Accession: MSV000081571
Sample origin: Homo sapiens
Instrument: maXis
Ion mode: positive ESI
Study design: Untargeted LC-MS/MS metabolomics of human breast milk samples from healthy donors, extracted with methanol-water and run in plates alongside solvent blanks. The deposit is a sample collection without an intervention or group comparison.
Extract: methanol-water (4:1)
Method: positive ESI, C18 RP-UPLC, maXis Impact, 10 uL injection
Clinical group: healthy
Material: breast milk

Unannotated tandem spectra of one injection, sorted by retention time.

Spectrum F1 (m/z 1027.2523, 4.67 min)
• 115.086 / 22
• 169.095 / 16
• 183.148 / 47
• 197.129 / 18
• 198.127 / 20
• 205.118 / 34
• 211.146 / 49
• 226.119 / 100
• 226.154 / 22
• 268.162 / 39
• 282.179 / 16
• 323.170 / 28
• 325.184 / 20
• 340.158 / 27
• 354.178 / 46
• 415.251 / 19
• 436.258 / 16
• 453.245 / 38
• 566.321 / 18
• 572.339 / 16
• 713.388 / 17
• 777.404 / 17
• 801.461 / 16
• 801.978 / 19
• 826.485 / 21
• 946.066 / 16
• 946.566 / 18
• 1018.585 / 17

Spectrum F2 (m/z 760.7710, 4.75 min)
• 101.070 / 30
• 110.072 / 53
• 120.082 / 12
• 132.099 / 13
• 183.148 / 65
• 184.153 / 20
• 185.089 / 10
• 211.142 / 48
• 226.117 / 37
• 226.157 / 17
• 227.124 / 12
• 245.186 / 20
• 251.146 / 13
• 323.137 / 32
• 339.200 / 18
• 340.156 / 10
• 341.146 / 80
• 342.146 / 18
• 342.238 / 100
• 343.243 / 24
• 410.239 / 11
• 426.238 / 11
• 454.231 / 58
• 576.976 / 12
• 609.324 / 13
• 637.852 / 11
• 640.402 / 12
• 647.369 / 15

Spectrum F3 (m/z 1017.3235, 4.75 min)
• 169.132 / 100
• 183.148 / 40
• 197.127 / 71
• 205.116 / 28
• 211.144 / 33
• 226.118 / 19
• 252.106 / 17
• 280.166 / 15
• 294.182 / 16
• 300.191 / 30
• 315.202 / 25
• 325.188 / 64
• 340.172 / 20
• 393.246 / 17
• 396.227 / 44
• 426.231 / 22
• 448.230 / 19
• 462.245 / 16
• 509.308 / 35
• 572.325 / 22
• 592.340 / 30
• 622.397 / 23
• 705.424 / 31
• 729.403 / 23
• 730.404 / 17
• 818.504 / 17
• 862.474 / 25
• 863.483 / 23

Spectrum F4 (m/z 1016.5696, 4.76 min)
• 136.075 / 14
• 169.132 / 100
• 170.133 / 17
• 183.149 / 30
• 197.127 / 73
• 211.144 / 16
• 226.120 / 18
• 261.121 / 14
• 280.163 / 28
• 298.175 / 16
• 300.195 / 34
• 318.148 / 15
• 325.183 / 43
• 326.186 / 22
• 396.226 / 29
• 408.230 / 15
• 426.238 / 20
• 448.230 / 25
• 485.238 / 16
• 509.307 / 33
• 572.330 / 18
• 592.347 / 24
• 622.384 / 21
• 705.431 / 25
• 729.400 / 25
• 862.482 / 33
• 863.478 / 16
• 933.517 / 14

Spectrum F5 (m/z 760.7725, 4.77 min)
• 110.071 / 51
• 183.149 / 80
• 184.148 / 13
• 185.092 / 20
• 198.121 / 9
• 211.143 / 56
• 212.146 / 13
• 213.085 / 16
• 223.152 / 10
• 226.116 / 22
• 226.156 / 16
• 245.182 / 28
• 323.135 / 13
• 324.232 / 17
• 341.145 / 100
• 341.193 / 9
• 342.240 / 72
• 343.246 / 18
• 454.230 / 43
• 455.234 / 15
• 473.232 / 10
• 555.310 / 9
• 576.675 / 10
• 622.030 / 10
• 637.855 / 11
• 646.692 / 10
• 682.864 / 12
• 742.923 / 9

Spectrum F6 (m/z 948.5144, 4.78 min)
• 110.070 / 32
• 169.127 / 19
• 183.145 / 13
• 185.093 / 44
• 187.143 / 19
• 211.143 / 44
• 212.144 / 14
• 217.132 / 24
• 224.102 / 16
• 226.117 / 15
• 245.133 / 24
• 268.128 / 82
• 269.134 / 18
• 286.139 / 100
• 294.182 / 11
• 323.169 / 11
• 324.233 / 16
• 326.205 / 46
• 327.203 / 14
• 339.200 / 11
• 363.209 / 14
• 371.226 / 27
• 381.210 / 55
• 399.222 / 34
• 507.220 / 42
• 508.219 / 15
• 845.417 / 30
• 948.514 / 55

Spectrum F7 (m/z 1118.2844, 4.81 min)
• 169.097 / 57
• 169.135 / 35
• 197.127 / 22
• 211.143 / 46
• 226.121 / 100
• 268.164 / 58
• 282.182 / 30
• 318.144 / 40
• 339.236 / 22
• 340.167 / 26
• 367.237 / 38
• 410.241 / 50
• 437.218 / 28
• 453.244 / 29
• 465.210 / 49
• 480.317 / 31
• 550.311 / 26
• 566.332 / 54
• 572.819 / 22
• 578.301 / 32
• 636.306 / 23
• 660.369 / 38
• 677.387 / 36
• 776.462 / 25
• 840.460 / 41
• 985.881 / 25
• 1030.536 / 22
• 1051.579 / 23

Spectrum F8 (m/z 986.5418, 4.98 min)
• 101.070 / 11
• 110.069 / 12
• 169.098 / 11
• 183.148 / 40
• 198.126 / 20
• 211.147 / 18
• 212.141 / 14
• 217.131 / 10
• 226.118 / 100
• 227.116 / 12
• 257.127 / 10
• 261.126 / 9
• 323.172 / 22
• 327.164 / 16
• 339.203 / 10
• 354.180 / 9
• 388.165 / 10
• 436.255 / 16
• 440.251 / 11
• 470.247 / 9
• 478.270 / 11
• 487.267 / 10
• 507.224 / 17
• 511.283 / 15
• 608.370 / 15
• 624.368 / 18
• 660.355 / 13
• 697.374 / 11

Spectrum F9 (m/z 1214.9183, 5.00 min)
• 169.093 / 13
• 183.148 / 47
• 211.139 / 14
• 226.118 / 100
• 227.118 / 15
• 228.128 / 14
• 268.128 / 19
• 286.136 / 31
• 323.175 / 18
• 327.165 / 28
• 367.235 / 19
• 379.193 / 16
• 381.206 / 19
• 399.220 / 27
• 408.260 / 21
• 436.254 / 63
• 440.246 / 13
• 453.241 / 14
• 478.267 / 16
• 511.288 / 21
• 529.295 / 83
• 530.304 / 15
• 566.336 / 18
• 614.290 / 14
• 713.386 / 13
• 739.435 / 20
• 776.467 / 14
• 965.539 / 30

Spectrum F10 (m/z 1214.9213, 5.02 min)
• 115.084 / 28
• 169.095 / 23
• 169.137 / 21
• 183.150 / 49
• 197.128 / 16
• 198.121 / 15
• 204.087 / 19
• 211.143 / 31
• 215.137 / 16
• 226.117 / 100
• 227.124 / 20
• 268.130 / 22
• 268.165 / 21
• 286.141 / 20
• 309.154 / 16
• 327.166 / 43
• 339.205 / 19
• 354.177 / 17
• 367.229 / 18
• 381.213 / 28
• 399.223 / 19
• 408.257 / 30
• 436.253 / 65
• 440.252 / 16
• 478.265 / 20
• 511.283 / 19
• 529.296 / 88
• 964.537 / 16

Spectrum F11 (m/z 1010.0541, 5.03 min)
• 101.071 / 10
• 110.068 / 14
• 169.133 / 13
• 183.150 / 33
• 197.128 / 15
• 198.123 / 17
• 211.144 / 48
• 226.118 / 100
• 226.156 / 11
• 227.118 / 17
• 268.164 / 14
• 309.156 / 13
• 323.172 / 31
• 327.167 / 13
• 340.168 / 13
• 354.177 / 16
• 396.223 / 11
• 410.238 / 14
• 436.256 / 21
• 448.228 / 12
• 453.245 / 13
• 470.242 / 15
• 507.227 / 13
• 509.322 / 11
• 511.290 / 23
• 598.302 / 20
• 624.370 / 18
• 946.530 / 11

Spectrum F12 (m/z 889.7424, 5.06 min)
• 129.101 / 21
• 169.129 / 12
• 183.147 / 42
• 198.123 / 29
• 211.143 / 36
• 217.132 / 14
• 226.118 / 100
• 226.152 / 12
• 233.128 / 10
• 251.145 / 12
• 268.126 / 47
• 282.177 / 13
• 286.139 / 23
• 323.175 / 18
• 340.168 / 12
• 340.196 / 14
• 354.171 / 14
• 371.228 / 16
• 376.188 / 23
• 381.219 / 19
• 399.225 / 14
• 436.254 / 15
• 453.244 / 13
• 507.221 / 26
• 511.285 / 21
• 604.342 / 11
• 660.345 / 30
• 845.416 / 11

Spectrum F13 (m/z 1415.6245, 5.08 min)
• 200.103 / 20
• 211.143 / 34
• 226.118 / 88
• 268.127 / 37
• 286.141 / 40
• 323.169 / 32
• 325.189 / 21
• 327.166 / 18
• 363.206 / 15
• 371.226 / 25
• 381.212 / 42
• 399.222 / 36
• 414.235 / 100
• 415.240 / 18
• 436.256 / 66
• 437.258 / 22
• 453.242 / 19
• 507.224 / 16
• 511.287 / 52
• 552.313 / 17
• 624.372 / 41
• 888.991 / 15
• 1059.618 / 28
• 1225.662 / 52
• 1226.685 / 23
• 1227.671 / 18
• 1292.703 / 15
• 1293.043 / 27

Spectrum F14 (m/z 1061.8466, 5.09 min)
• 183.149 / 30
• 185.090 / 17
• 198.122 / 17
• 200.102 / 14
• 211.143 / 24
• 226.117 / 100
• 227.121 / 18
• 257.120 / 16
• 268.129 / 56
• 286.140 / 40
• 323.170 / 26
• 339.202 / 15
• 354.176 / 36
• 371.227 / 18
• 381.212 / 34
• 399.224 / 31
• 414.233 / 33
• 436.254 / 41
• 452.284 / 15
• 453.243 / 19
• 470.242 / 16
• 507.225 / 17
• 511.292 / 29
• 598.304 / 16
• 624.368 / 22
• 697.371 / 15
• 905.483 / 14
• 1059.615 / 17

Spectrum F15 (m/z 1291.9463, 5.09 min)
• 183.151 / 26
• 197.129 / 19
• 198.117 / 17
• 211.145 / 12
• 226.118 / 100
• 227.119 / 19
• 245.137 / 12
• 268.130 / 28
• 309.154 / 20
• 327.168 / 44
• 339.196 / 23
• 366.137 / 13
• 367.231 / 20
• 381.214 / 13
• 399.225 / 18
• 408.258 / 14
• 422.240 / 13
• 436.255 / 44
• 440.240 / 14
• 470.252 / 12
• 488.277 / 15
• 511.281 / 21
• 529.298 / 61
• 530.297 / 25
• 572.831 / 13
• 946.528 / 16
• 964.551 / 28
• 1060.621 / 12

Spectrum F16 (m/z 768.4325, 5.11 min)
• 110.071 / 30
• 115.086 / 15
• 132.101 / 14
• 157.096 / 17
• 181.100 / 13
• 183.148 / 20
• 185.088 / 24
• 211.143 / 28
• 217.132 / 16
• 218.135 / 11
• 226.118 / 29
• 245.125 / 14
• 245.183 / 10
• 251.152 / 10
• 268.128 / 100
• 269.133 / 10
• 286.139 / 63
• 308.195 / 12
• 339.201 / 19
• 342.238 / 25
• 353.214 / 12
• 354.223 / 11
• 363.199 / 12
• 371.229 / 25
• 381.219 / 33
• 399.222 / 37
• 507.223 / 45
• 508.222 / 19

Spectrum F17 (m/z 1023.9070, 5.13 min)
• 157.097 / 14
• 169.133 / 15
• 183.149 / 46
• 185.091 / 20
• 198.123 / 15
• 211.143 / 53
• 226.119 / 100
• 226.154 / 20
• 268.129 / 66
• 286.140 / 63
• 323.170 / 33
• 327.164 / 19
• 339.205 / 18
• 342.239 / 28
• 354.180 / 24
• 371.229 / 27
• 381.214 / 54
• 399.224 / 38
• 436.255 / 23
• 440.250 / 15
• 453.245 / 19
• 507.222 / 24
• 511.287 / 17
• 598.302 / 19
• 624.368 / 35
• 697.370 / 17
• 862.479 / 14
• 1023.905 / 28

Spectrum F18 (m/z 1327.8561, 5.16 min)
• 183.149 / 41
• 198.122 / 23
• 211.144 / 32
• 226.118 / 100
• 268.128 / 65
• 286.138 / 60
• 309.158 / 18
• 323.171 / 40
• 327.163 / 21
• 363.201 / 17
• 371.227 / 29
• 381.213 / 64
• 382.215 / 17
• 388.165 / 18
• 399.225 / 66
• 408.262 / 20
• 436.254 / 65
• 470.245 / 24
• 507.225 / 19
• 511.287 / 33
• 598.300 / 40
• 624.371 / 43
• 697.363 / 22
• 970.029 / 18
• 1059.615 / 23
• 1060.602 / 30
• 1060.920 / 22
• 1143.654 / 24

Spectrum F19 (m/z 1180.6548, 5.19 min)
• 183.148 / 24
• 211.143 / 49
• 212.151 / 7
• 226.117 / 16
• 245.124 / 9
• 263.141 / 10
• 268.128 / 43
• 286.139 / 47
• 294.180 / 8
• 339.199 / 7
• 353.215 / 7
• 360.194 / 100
• 361.197 / 23
• 362.193 / 7
• 363.203 / 11
• 371.229 / 15
• 381.211 / 35
• 382.217 / 8
• 399.225 / 34
• 400.232 / 9
• 452.285 / 13
• 470.242 / 15
• 471.244 / 7
• 488.253 / 12
• 507.223 / 13
• 662.422 / 9
• 905.452 / 10
• 1180.648 / 34

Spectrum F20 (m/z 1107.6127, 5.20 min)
• 157.094 / 11
• 183.149 / 33
• 185.091 / 24
• 197.127 / 13
• 198.123 / 18
• 211.142 / 22
• 226.118 / 100
• 243.146 / 11
• 257.125 / 10
• 268.131 / 38
• 286.139 / 36
• 305.157 / 14
• 323.170 / 20
• 325.186 / 18
• 354.179 / 21
• 371.227 / 14
• 381.216 / 34
• 399.222 / 30
• 436.264 / 26
• 448.241 / 11
• 452.285 / 14
• 453.244 / 11
• 507.228 / 13
• 511.282 / 23
• 598.301 / 13
• 624.370 / 25
• 697.367 / 13
• 1059.619 / 12

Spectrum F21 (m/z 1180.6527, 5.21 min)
• 157.096 / 7
• 183.148 / 40
• 211.143 / 41
• 226.120 / 14
• 245.126 / 6
• 258.143 / 6
• 263.141 / 17
• 268.129 / 44
• 269.132 / 10
• 286.138 / 47
• 339.199 / 11
• 353.218 / 7
• 360.195 / 100
• 361.197 / 20
• 362.200 / 8
• 363.204 / 10
• 371.228 / 26
• 381.213 / 39
• 382.217 / 8
• 399.225 / 28
• 400.229 / 7
• 452.287 / 7
• 488.253 / 11
• 507.222 / 16
• 811.478 / 7
• 845.416 / 7
• 905.443 / 6
• 1180.651 / 21

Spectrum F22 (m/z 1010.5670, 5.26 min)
• 110.072 / 13
• 183.150 / 31
• 185.091 / 11
• 197.124 / 20
• 198.122 / 32
• 211.142 / 30
• 217.132 / 15
• 226.119 / 100
• 245.128 / 17
• 252.107 / 10
• 268.133 / 17
• 286.140 / 15
• 323.172 / 16
• 339.200 / 12
• 340.158 / 11
• 354.177 / 21
• 379.173 / 17
• 408.230 / 13
• 422.239 / 11
• 436.253 / 15
• 453.241 / 17
• 470.242 / 12
• 507.216 / 17
• 577.309 / 10
• 624.373 / 21
• 697.372 / 15
• 862.492 / 11
• 922.483 / 11

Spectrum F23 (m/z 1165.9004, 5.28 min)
• 115.086 / 33
• 169.096 / 31
• 169.133 / 40
• 183.150 / 30
• 200.140 / 18
• 211.144 / 65
• 212.136 / 20
• 226.120 / 100
• 286.140 / 17
• 309.155 / 25
• 323.167 / 26
• 354.174 / 20
• 396.220 / 18
• 436.252 / 38
• 440.251 / 22
• 453.245 / 31
• 470.245 / 17
• 473.233 / 17
• 480.320 / 23
• 511.289 / 19
• 566.321 / 26
• 598.315 / 20
• 624.369 / 25
• 660.364 / 20
• 677.401 / 27
• 889.552 / 18
• 1059.625 / 18
• 1143.662 / 23

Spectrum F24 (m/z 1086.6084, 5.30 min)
• 169.132 / 29
• 183.147 / 32
• 197.129 / 17
• 198.124 / 22
• 211.143 / 42
• 226.117 / 100
• 268.129 / 44
• 286.138 / 46
• 323.170 / 44
• 327.166 / 24
• 339.200 / 17
• 354.177 / 28
• 371.228 / 22
• 381.211 / 40
• 399.222 / 36
• 426.234 / 15
• 436.252 / 39
• 448.231 / 17
• 470.250 / 16
• 511.286 / 27
• 552.313 / 17
• 572.325 / 20
• 598.303 / 17
• 624.372 / 34
• 697.383 / 17
• 862.477 / 20
• 905.484 / 17
• 946.527 / 14

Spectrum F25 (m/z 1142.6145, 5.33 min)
• 159.092 / 19
• 183.150 / 32
• 185.091 / 21
• 211.144 / 80
• 226.118 / 78
• 227.122 / 17
• 251.149 / 17
• 268.128 / 79
• 282.178 / 18
• 286.137 / 100
• 323.172 / 38
• 327.163 / 17
• 339.199 / 23
• 353.213 / 21
• 363.202 / 16
• 371.226 / 83
• 381.213 / 94
• 382.214 / 24
• 399.223 / 77
• 400.223 / 18
• 507.228 / 56
• 508.225 / 17
• 598.291 / 22
• 697.382 / 20
• 732.343 / 17
• 737.400 / 47
• 738.420 / 26
• 909.488 / 20

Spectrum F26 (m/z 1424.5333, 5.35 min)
• 132.988 / 12
• 198.126 / 12
• 211.141 / 38
• 226.119 / 31
• 268.133 / 26
• 286.139 / 37
• 318.173 / 13
• 323.168 / 13
• 327.171 / 14
• 339.199 / 11
• 371.222 / 13
• 381.213 / 20
• 400.230 / 14
• 415.227 / 26
• 436.250 / 14
• 598.300 / 11
• 737.399 / 100
• 737.495 / 12
• 738.393 / 56
• 909.498 / 12
• 910.005 / 17
• 1292.345 / 12
• 1292.724 / 19
• 1293.054 / 18
• 1408.853 / 11
• 1417.242 / 11
• 1422.084 / 11
• 1422.319 / 11

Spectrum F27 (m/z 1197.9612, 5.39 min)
• 183.148 / 40
• 198.123 / 14
• 211.144 / 36
• 226.118 / 100
• 227.120 / 16
• 268.131 / 41
• 286.139 / 23
• 287.139 / 15
• 323.172 / 25
• 327.171 / 23
• 381.209 / 40
• 399.225 / 22
• 436.256 / 27
• 452.288 / 15
• 453.240 / 18
• 470.244 / 21
• 493.274 / 13
• 507.223 / 17
• 511.284 / 30
• 512.295 / 16
• 533.308 / 14
• 572.327 / 13
• 598.299 / 16
• 624.367 / 24
• 625.372 / 14
• 1059.617 / 15
• 1060.614 / 16
• 1143.660 / 21

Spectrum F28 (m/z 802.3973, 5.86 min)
• 220.036 / 30
• 250.044 / 4
• 268.058 / 9
• 337.273 / 100
• 338.276 / 30
• 339.277 / 6
• 556.300 / 7

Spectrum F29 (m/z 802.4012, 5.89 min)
• 220.037 / 29
• 337.273 / 100
• 338.277 / 16
• 339.277 / 6
• 466.128 / 4
• 556.295 / 7

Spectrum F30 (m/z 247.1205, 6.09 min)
• 84.958 / 12
• 101.003 / 11
• 104.980 / 10
• 129.022 / 12
• 145.021 / 10
• 152.986 / 11
• 166.014 / 10
• 169.052 / 10
• 173.998 / 13
• 175.062 / 11
• 179.022 / 9
• 179.082 / 9
• 193.090 / 11
• 195.122 / 9
• 207.116 / 10
• 209.066 / 10
• 211.102 / 26
• 219.072 / 10
• 219.911 / 10
• 229.068 / 13
• 229.108 / 54
• 229.139 / 11
• 247.121 / 100

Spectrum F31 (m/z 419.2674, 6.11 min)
• 211.100 / 12
• 229.111 / 16
• 247.122 / 52
• 248.124 / 7
• 265.132 / 100
• 266.134 / 12
• 283.142 / 11

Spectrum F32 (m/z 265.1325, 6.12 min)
• 211.100 / 27
• 212.102 / 8
• 229.110 / 19
• 230.112 / 5
• 247.121 / 71
• 248.126 / 3
• 265.131 / 100

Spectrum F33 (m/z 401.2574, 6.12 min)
• 211.099 / 8
• 229.109 / 20
• 247.121 / 63
• 249.155 / 5
• 265.131 / 100
• 265.167 / 5
• 266.135 / 12
• 283.142 / 11

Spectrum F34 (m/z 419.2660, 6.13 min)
• 211.100 / 16
• 229.109 / 17
• 247.121 / 65
• 265.131 / 100
• 266.135 / 10
• 283.140 / 17

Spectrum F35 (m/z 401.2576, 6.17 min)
• 95.051 / 5
• 160.997 / 4
• 211.105 / 7
• 229.109 / 24
• 247.122 / 57
• 248.128 / 5
• 249.151 / 10
• 265.131 / 100
• 266.131 / 8
• 283.144 / 11
• 320.116 / 5

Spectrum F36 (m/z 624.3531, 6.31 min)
• 477.988 / 5
• 540.007 / 11
• 558.014 / 5
• 622.029 / 100

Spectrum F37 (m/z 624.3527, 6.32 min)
• 477.990 / 5
• 540.006 / 13
• 558.019 / 5
• 622.029 / 100

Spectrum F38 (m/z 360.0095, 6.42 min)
• 106.035 / 6
• 112.028 / 6
• 117.067 / 5
• 131.002 / 6
• 133.097 / 7
• 163.060 / 8
• 176.060 / 7
• 213.097 / 6
• 223.061 / 6
• 239.127 / 22
• 241.942 / 6
• 247.939 / 8
• 251.932 / 8
• 257.140 / 43
• 257.205 / 7
• 258.150 / 6
• 274.961 / 6
• 275.034 / 7
• 275.151 / 100
• 276.157 / 25
• 277.158 / 6
• 280.978 / 9
• 288.955 / 6
• 293.163 / 46
• 312.181 / 9
• 313.208 / 6
• 331.184 / 10
• 331.958 / 6

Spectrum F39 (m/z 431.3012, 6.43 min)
• 95.085 / 8
• 112.026 / 17
• 131.000 / 19
• 149.012 / 35
• 167.022 / 56
• 183.174 / 5
• 185.033 / 8
• 203.111 / 51
• 212.117 / 8
• 223.049 / 99
• 239.130 / 17
• 257.142 / 32
• 257.211 / 8
• 275.152 / 100
• 276.153 / 9
• 277.154 / 4
• 293.163 / 56
• 294.193 / 28
• 294.694 / 5
• 295.201 / 5
• 311.173 / 6
• 313.170 / 4
• 331.179 / 80
• 332.184 / 6
• 349.189 / 86
• 350.193 / 10
• 367.201 / 5

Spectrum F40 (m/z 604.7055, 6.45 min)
• 129.973 / 16
• 184.990 / 18
• 191.037 / 30
• 216.081 / 15
• 239.129 / 28
• 257.142 / 45
• 257.211 / 35
• 258.213 / 16
• 273.121 / 20
• 275.152 / 100
• 291.124 / 18
• 293.165 / 55
• 309.134 / 57
• 313.095 / 14
• 313.174 / 32
• 319.143 / 28
• 328.145 / 26
• 328.653 / 53
• 329.146 / 36
• 329.217 / 27
• 330.223 / 21
• 331.181 / 97
• 333.203 / 31
• 347.149 / 69
• 348.160 / 33
• 451.137 / 16
• 477.985 / 15
• 497.364 / 14

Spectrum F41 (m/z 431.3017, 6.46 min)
• 103.023 / 7
• 112.028 / 21
• 131.000 / 33
• 132.004 / 4
• 149.011 / 27
• 167.022 / 52
• 183.175 / 5
• 185.031 / 5
• 203.110 / 51
• 212.116 / 6
• 223.048 / 100
• 224.052 / 10
• 239.131 / 13
• 257.143 / 24
• 257.211 / 20
• 275.153 / 87
• 276.154 / 14
• 277.157 / 6
• 293.163 / 38
• 294.193 / 45
• 294.697 / 13
• 311.175 / 7
• 313.167 / 4
• 331.180 / 62
• 332.184 / 5
• 349.189 / 67
• 350.195 / 15

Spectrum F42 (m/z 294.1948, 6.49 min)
• 85.103 / 7
• 95.086 / 8
• 98.973 / 4
• 100.992 / 8
• 109.095 / 5
• 112.025 / 8
• 112.990 / 14
• 114.089 / 4
• 116.991 / 5
• 119.003 / 7
• 131.000 / 33
• 147.080 / 5
• 149.011 / 48
• 153.003 / 7
• 167.022 / 77
• 183.174 / 5
• 191.020 / 5
• 192.955 / 4
• 194.996 / 4
• 200.153 / 5
• 223.047 / 15
• 224.044 / 5
• 239.135 / 18
• 241.120 / 4
• 257.142 / 36
• 257.210 / 6
• 275.151 / 100
• 276.154 / 9

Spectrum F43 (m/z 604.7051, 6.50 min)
• 167.023 / 26
• 191.038 / 14
• 221.085 / 12
• 223.051 / 18
• 233.039 / 11
• 239.132 / 29
• 240.114 / 11
• 257.141 / 22
• 257.208 / 14
• 258.212 / 11
• 273.112 / 11
• 275.153 / 100
• 276.154 / 20
• 291.128 / 14
• 293.164 / 71
• 309.147 / 13
• 311.173 / 11
• 313.168 / 10
• 313.675 / 15
• 315.202 / 14
• 322.181 / 11
• 329.158 / 13
• 330.225 / 17
• 331.138 / 10
• 331.188 / 20
• 415.967 / 13
• 506.990 / 12
• 540.004 / 15

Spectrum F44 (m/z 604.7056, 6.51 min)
• 123.041 / 11
• 185.039 / 12
• 190.116 / 11
• 237.073 / 12
• 239.128 / 27
• 257.142 / 35
• 257.208 / 26
• 258.147 / 16
• 269.236 / 11
• 275.152 / 100
• 276.154 / 15
• 291.127 / 17
• 293.163 / 34
• 294.109 / 17
• 294.156 / 17
• 313.164 / 13
• 314.279 / 12
• 327.161 / 14
• 330.119 / 11
• 331.162 / 13
• 337.110 / 13
• 351.184 / 14
• 369.175 / 17
• 397.658 / 11
• 453.208 / 13
• 468.110 / 22
• 470.483 / 11
• 540.008 / 23

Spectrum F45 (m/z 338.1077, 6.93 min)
• 126.982 / 9
• 131.004 / 8
• 134.973 / 9
• 148.985 / 12
• 151.019 / 11
• 158.989 / 9
• 170.998 / 8
• 174.993 / 17
• 177.004 / 12
• 178.979 / 8
• 189.002 / 17
• 215.036 / 7
• 229.049 / 11
• 239.133 / 16
• 253.088 / 30
• 255.103 / 11
• 257.142 / 29
• 258.145 / 8
• 269.083 / 18
• 271.099 / 55
• 273.114 / 33
• 275.152 / 100
• 276.157 / 26
• 289.107 / 8
• 291.129 / 54
• 292.126 / 19
• 293.167 / 40
• 309.137 / 30

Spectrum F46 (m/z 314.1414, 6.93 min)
• 81.069 / 5
• 105.031 / 6
• 116.967 / 6
• 144.996 / 4
• 149.012 / 5
• 149.059 / 19
• 151.021 / 6
• 165.033 / 6
• 174.986 / 7
• 179.050 / 4
• 239.129 / 16
• 240.135 / 5
• 249.074 / 4
• 251.074 / 4
• 253.087 / 6
• 257.141 / 29
• 269.082 / 12
• 271.102 / 12
• 273.105 / 6
• 275.152 / 100
• 276.158 / 8
• 277.187 / 5
• 291.128 / 15
• 293.163 / 30
• 294.164 / 4
• 297.154 / 4
• 309.130 / 8
• 311.171 / 5

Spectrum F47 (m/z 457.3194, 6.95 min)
• 239.131 / 12
• 257.141 / 22
• 275.152 / 100
• 276.155 / 11
• 277.185 / 6
• 293.163 / 41
• 311.173 / 5

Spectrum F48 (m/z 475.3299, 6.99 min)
• 239.131 / 27
• 257.143 / 25
• 258.146 / 6
• 275.153 / 100
• 276.153 / 15
• 293.162 / 43
• 294.169 / 6

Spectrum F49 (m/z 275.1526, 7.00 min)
• 110.949 / 2
• 110.979 / 1
• 132.997 / 1
• 147.003 / 1
• 148.030 / 1
• 165.022 / 1
• 165.040 / 1
• 170.915 / 1
• 178.987 / 2
• 186.076 / 2
• 193.096 / 2
• 194.907 / 1
• 195.088 / 1
• 239.132 / 18
• 240.134 / 2
• 241.163 / 3
• 242.167 / 1
• 257.141 / 20
• 258.152 / 4
• 261.140 / 3
• 273.168 / 2
• 275.153 / 100

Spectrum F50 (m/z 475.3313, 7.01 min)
• 239.132 / 18
• 257.143 / 25
• 258.146 / 4
• 275.153 / 100
• 276.155 / 15
• 293.163 / 39
• 311.173 / 4
• 457.326 / 5

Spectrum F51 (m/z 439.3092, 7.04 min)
• 239.133 / 9
• 257.140 / 22
• 275.153 / 100
• 276.164 / 6
• 293.164 / 29
• 294.165 / 8
• 311.176 / 7
